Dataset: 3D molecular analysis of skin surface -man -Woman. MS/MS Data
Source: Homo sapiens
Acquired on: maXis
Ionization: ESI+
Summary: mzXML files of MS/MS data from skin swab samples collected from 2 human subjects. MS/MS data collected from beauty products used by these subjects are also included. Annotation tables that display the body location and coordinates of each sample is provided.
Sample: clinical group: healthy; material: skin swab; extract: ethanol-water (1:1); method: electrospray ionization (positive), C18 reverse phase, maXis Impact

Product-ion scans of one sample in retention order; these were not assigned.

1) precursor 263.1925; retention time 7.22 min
[151.069, 21] [241.112, 29] [245.231, 43] [246.232, 22] [261.112, 100] [261.141, 26] [261.182, 7] [261.220, 24].

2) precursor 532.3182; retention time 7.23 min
[102.094, 44] [106.994, 44] [311.294, 100] [312.308, 45] [337.200, 47] [412.215, 44] [452.328, 78] [514.447, 57] [529.359, 80] [530.339, 77].

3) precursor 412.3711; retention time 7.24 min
[111.084, 8] [157.105, 8] [206.947, 8] [311.293, 28] [312.297, 20] [380.191, 8] [395.368, 9] [405.002, 11] [410.379, 11] [412.376, 100].

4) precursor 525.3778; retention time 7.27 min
[123.082, 12] [147.120, 13] [194.133, 11] [232.133, 14] [265.137, 11] [285.180, 100] [286.181, 19] [287.186, 12] [382.208, 14] [510.396, 15].

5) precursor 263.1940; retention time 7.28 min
[121.101, 35] [143.922, 18] [161.129, 26] [207.096, 22] [219.138, 11] [222.195, 35] [241.187, 32] [247.230, 34] [260.301, 29] [261.111, 100].

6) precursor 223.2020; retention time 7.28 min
[88.892, 15] [111.080, 17] [121.105, 13] [151.148, 32] [185.043, 26] [203.085, 21] [205.199, 55] [207.197, 32] [223.203, 100].

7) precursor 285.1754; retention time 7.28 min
[84.018, 73] [119.083, 100] [129.098, 82] [220.998, 75] [224.208, 84] [225.229, 82] [241.836, 78] [247.142, 67] [274.141, 67] [283.117, 71].

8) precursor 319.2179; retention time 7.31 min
[236.144, 41] [271.081, 28] [275.196, 29] [277.231, 40] [279.169, 32] [283.965, 40] [297.167, 49] [308.844, 39] [315.034, 53] [317.206, 100].

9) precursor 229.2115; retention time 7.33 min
[97.967, 8] [103.073, 13] [111.075, 23] [117.089, 30] [142.013, 18] [178.168, 22] [201.192, 25] [227.117, 17] [227.204, 17] [229.215, 100].

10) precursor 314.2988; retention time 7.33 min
[215.868, 24] [227.239, 37] [273.175, 23] [296.299, 34] [297.299, 57] [299.158, 22] [311.258, 23] [312.260, 50] [312.363, 100] [314.303, 60].

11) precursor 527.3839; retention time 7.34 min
[248.197, 83] [372.288, 84] [394.717, 92] [413.286, 81] [416.371, 83] [459.270, 86] [524.371, 100] [525.274, 86] [525.315, 89] [525.831, 84].

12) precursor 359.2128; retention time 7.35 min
[123.113, 6] [191.110, 6] [213.107, 6] [279.222, 6] [291.089, 8] [317.208, 13] [325.279, 7] [357.241, 11] [357.271, 8] [359.218, 100].

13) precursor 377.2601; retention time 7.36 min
[218.893, 6] [255.138, 9] [256.232, 6] [266.197, 6] [267.192, 6] [337.108, 6] [368.171, 6] [374.295, 9] [375.249, 8] [377.264, 100].

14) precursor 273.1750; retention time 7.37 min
[103.075, 27] [122.101, 30] [146.961, 23] [187.785, 31] [199.089, 24] [211.202, 29] [229.216, 37] [230.221, 100] [231.227, 23] [248.224, 27].

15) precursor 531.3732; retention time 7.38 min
[131.091, 52] [301.184, 48] [304.212, 43] [304.716, 41] [313.228, 74] [327.220, 40] [399.266, 44] [413.274, 44] [453.323, 42] [529.350, 100].

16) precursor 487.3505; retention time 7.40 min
[135.077, 56] [161.079, 67] [177.068, 54] [223.140, 59] [257.074, 58] [274.226, 55] [393.876, 66] [394.239, 53] [448.104, 89] [485.111, 100].

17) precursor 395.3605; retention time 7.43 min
[139.149, 61] [145.097, 81] [165.161, 55] [195.121, 58] [199.139, 55] [242.186, 54] [302.289, 56] [311.880, 60] [377.338, 100] [381.345, 55].

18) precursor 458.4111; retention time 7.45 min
[121.107, 17] [149.123, 21] [213.108, 15] [339.327, 100] [339.385, 17] [340.329, 43] [347.254, 20] [438.396, 21] [455.340, 16] [456.408, 23].

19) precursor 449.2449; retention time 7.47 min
[161.094, 11] [271.806, 12] [323.226, 12] [351.139, 13] [351.289, 14] [369.298, 100] [370.303, 29] [372.316, 13] [416.287, 15] [446.301, 13].

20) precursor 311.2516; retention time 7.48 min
[128.110, 59] [161.099, 92] [167.026, 84] [179.177, 61] [185.176, 71] [205.196, 100] [218.017, 62] [237.995, 67] [275.266, 57] [309.126, 84].

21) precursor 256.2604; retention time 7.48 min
[102.092, 29] [111.076, 32] [128.157, 29] [149.138, 33] [211.956, 29] [219.216, 53] [220.216, 29] [237.218, 56] [252.984, 28] [256.264, 100].

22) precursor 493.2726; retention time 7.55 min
[164.081, 6] [241.057, 6] [270.096, 6] [333.236, 6] [413.324, 100] [414.329, 20] [415.327, 8] [460.304, 6] [474.122, 6] [491.336, 8].

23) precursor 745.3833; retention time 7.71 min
[247.070, 8] [271.714, 7] [325.230, 8] [366.761, 8] [384.194, 100] [385.197, 49] [385.232, 8] [386.202, 17] [648.380, 8] [743.489, 11].

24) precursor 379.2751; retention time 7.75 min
[145.944, 67] [165.066, 85] [231.209, 67] [247.011, 75] [293.113, 80] [300.768, 64] [305.683, 72] [338.418, 77] [340.780, 84] [377.266, 100].

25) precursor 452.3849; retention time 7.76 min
[221.147, 23] [233.156, 23] [239.144, 21] [320.198, 24] [435.168, 22] [435.365, 100] [436.380, 24] [436.741, 21] [450.230, 23] [450.297, 21].

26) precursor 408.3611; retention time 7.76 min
[128.071, 17] [163.149, 17] [195.127, 26] [196.134, 16] [257.052, 17] [311.191, 16] [317.207, 18] [319.194, 15] [391.341, 100] [392.346, 22].

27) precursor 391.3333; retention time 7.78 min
[133.084, 51] [151.089, 35] [177.112, 75] [195.119, 100] [196.129, 33] [238.240, 33] [291.225, 33] [299.189, 38] [325.284, 33] [389.270, 60].

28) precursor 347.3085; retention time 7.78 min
[99.115, 52] [113.132, 52] [131.084, 53] [151.096, 86] [278.215, 51] [291.239, 49] [325.218, 53] [327.293, 100] [328.291, 51] [333.301, 75].

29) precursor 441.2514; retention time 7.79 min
[81.068, 14] [115.075, 12] [243.936, 12] [351.235, 12] [358.061, 13] [366.246, 12] [421.341, 13] [439.267, 12] [439.310, 12] [441.256, 100].

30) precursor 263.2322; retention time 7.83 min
[105.065, 38] [175.150, 38] [205.107, 39] [210.062, 42] [245.211, 75] [245.219, 47] [245.228, 46] [246.229, 33] [261.107, 91] [261.135, 100].
